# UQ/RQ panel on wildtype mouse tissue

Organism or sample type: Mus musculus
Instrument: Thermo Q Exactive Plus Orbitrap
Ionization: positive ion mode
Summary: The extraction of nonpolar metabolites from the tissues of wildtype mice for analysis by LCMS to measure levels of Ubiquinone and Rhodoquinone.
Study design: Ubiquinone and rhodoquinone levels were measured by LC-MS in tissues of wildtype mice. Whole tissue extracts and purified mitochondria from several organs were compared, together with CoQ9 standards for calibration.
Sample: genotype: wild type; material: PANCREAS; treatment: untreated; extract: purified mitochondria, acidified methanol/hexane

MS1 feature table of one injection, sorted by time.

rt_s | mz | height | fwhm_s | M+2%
654 | 796.558 | 2.5e4 | 3 | -
654 | 836.284 | 2.4e4 | 21 | -
654 | 778.437 | 2.3e4 | 3 | -
655 | 844.454 | 3.7e4 | 17 | -
655 | 928.609 | 3.3e4 | 3 | -
655 | 940.483 | 2.4e4 | 9 | -
655 | 817.655 | 3.9e4 | 3 | -
655 | 846.474 | 2.4e4 | 3 | -
655 | 946.481 | 2.1e4 | 2 | -
656 | 907.588 | 2.8e4 | 1 | -
656 | 892.471 | 7.4e4 | 3 | -
656 | 796.563 | 2.4e4 | 4 | -
656 | 770.515 | 3.9e4 | 2 | -
656 | 787.610 | 4.3e4 | 2 | -
656 | 886.560 | 4.1e4 | 2 | -
656 | 939.472 | 2.8e4 | 17 | -
656 | 732.561 | 2.4e4 | 4 | -
656 | 898.489 | 2.3e4 | 2 | -
657 | 891.474 | 4.5e4 | 4 | -
657 | 866.470 | 2.9e4 | 6 | -
657 | 890.637 | 2.8e4 | 2 | -
657 | 898.477 | 2.5e4 | 1 | -
658 | 928.587 | 3.1e4 | 1 | -
658 | 850.467 | 2.8e4 | 2 | -
658 | 880.478 | 3.4e4 | 7 | -
658 | 915.445 | 2.7e4 | 1 | -
658 | 879.571 | 2.5e4 | 3 | -
658 | 826.465 | 2.4e4 | 8 | -
658 | 754.546 | 2.4e4 | 7 | -
658 | 834.238 | 2.1e4 | 1 | -
659 | 820.434 | 2.5e4 | 2 | -
659 | 915.434 | 2.5e4 | 1 | -
659 | 865.540 | 3.2e4 | 1 | -
659 | 804.455 | 2.9e4 | 8 | -
659 | 883.515 | 2.5e4 | 4 | -
659 | 848.456 | 3.7e4 | 8 | -
659 | 806.425 | 2.9e4 | 3 | -
659 | 897.481 | 2.8e4 | 18 | -
659 | 916.449 | 2.7e4 | 4 | -
659 | 825.447 | 2.2e4 | 3 | -
